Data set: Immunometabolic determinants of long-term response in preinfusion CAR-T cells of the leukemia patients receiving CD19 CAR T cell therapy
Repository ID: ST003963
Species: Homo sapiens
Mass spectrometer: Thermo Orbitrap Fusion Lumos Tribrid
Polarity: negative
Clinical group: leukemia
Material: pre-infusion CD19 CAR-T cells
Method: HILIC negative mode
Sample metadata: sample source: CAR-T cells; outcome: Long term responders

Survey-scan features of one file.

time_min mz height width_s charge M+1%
10.77 108.020 3.4e4 37 - -
10.77 84.009 3.4e4 31 - -
10.77 152.047 3.3e4 42 - -
10.77 138.031 2.9e4 29 - -
10.77 140.047 2.8e4 36 - -
10.78 97.041 6.2e4 59 - -
10.78 155.046 5.6e4 63 - -
10.82 126.031 3.0e4 65 - -
10.82 101.036 2.8e4 116 - -
10.83 112.999 2.8e5 54 - -
10.83 88.004 2.5e5 33 - -
10.83 114.020 1.8e5 68 1 5
10.83 113.036 6.8e4 42 - -
10.83 86.025 6.7e4 44 - -
10.83 202.099 4.2e4 8 - -
10.85 102.020 1.3e5 124 - -
10.85 291.989 1.1e5 32 1 8
10.85 99.020 7.9e4 55 - -
10.86 202.090 1.2e5 3 - -
10.86 96.009 7.6e4 48 - -
10.87 116.035 1.6e5 20 1 6
10.87 122.025 1.3e5 125 - -
10.87 215.960 5.1e4 71 - -
10.87 202.058 4.8e4 6 - -
10.88 72.993 2.0e5 64 - -
10.88 249.978 4.8e4 35 - -
10.88 72.009 3.0e4 113 - -
10.89 91.030 1.7e5 20 - -
10.89 124.040 1.7e5 77 - -
10.89 110.025 1.0e5 180 - -
10.92 121.030 1.9e5 22 - -
10.92 188.949 2.9e4 14 - -
10.93 133.014 2.1e5 10 1 4
10.93 103.004 6.0e4 14 - -
10.93 90.020 3.6e4 14 - -
10.94 99.009 1.0e5 62 - -
10.94 175.025 9.0e4 11 - -
10.96 202.061 6.1e4 4 - -
10.98 122.025 1.1e5 4 - -
11.06 202.090 1.4e5 5 - -
